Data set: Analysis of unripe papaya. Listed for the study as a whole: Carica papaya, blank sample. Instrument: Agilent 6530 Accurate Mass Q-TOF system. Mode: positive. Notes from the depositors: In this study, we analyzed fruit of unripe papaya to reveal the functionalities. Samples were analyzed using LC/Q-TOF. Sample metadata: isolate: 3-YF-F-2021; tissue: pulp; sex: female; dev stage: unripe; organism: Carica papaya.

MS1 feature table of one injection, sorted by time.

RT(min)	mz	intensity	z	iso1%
1.65	415.884	1.6e3	-	-
1.65	529.868	1.5e3	-	-
1.65	628.864	1.5e3	-	-
1.65	600.862	1.4e3	1	53
1.65	527.892	1.3e3	-	-
1.65	428.899	4.0e3	-	-
1.65	442.961	3.5e3	1	48
1.65	514.883	2.9e3	1	46
1.65	263.931	2.5e3	-	-
1.65	286.923	1.9e3	-	-
1.65	339.961	1.6e3	-	-
1.65	352.898	1.6e3	-	-
1.65	543.872	1.5e3	-	-
1.66	268.014	2.6e3	-	-
1.66	285.029	2.0e3	-	-
1.66	271.944	2.0e3	-	-
1.66	130.019	1.5e3	-	-
1.66	154.963	1.5e3	-	-
1.66	466.878	1.5e3	-	-
1.66	85.964	1.4e3	-	-
1.66	146.994	2.1e3	-	-
1.66	329.899	2.0e3	-	-
1.66	298.002	1.8e3	-	-
1.66	129.979	3.0e3	-	-
1.66	484.891	1.5e3	-	-
1.66	154.967	1.5e3	-	-
1.67	234.179	1.7e3	-	-
1.68	149.952	3.4e3	-	-
1.68	114.102	2.9e3	-	-
1.68	257.935	1.8e3	-	-
1.68	113.011	1.4e3	-	-
1.68	230.889	2.4e3	-	-
1.68	151.949	2.0e3	-	-
1.69	294.184	1.6e3	-	-
1.71	153.949	1.4e3	-	-
1.72	140.955	2.1e3	-	-
1.72	128.952	1.5e3	-	-
1.73	310.168	2.0e3	-	-
1.73	130.967	1.7e3	-	-
1.74	307.196	3.5e3	-	-
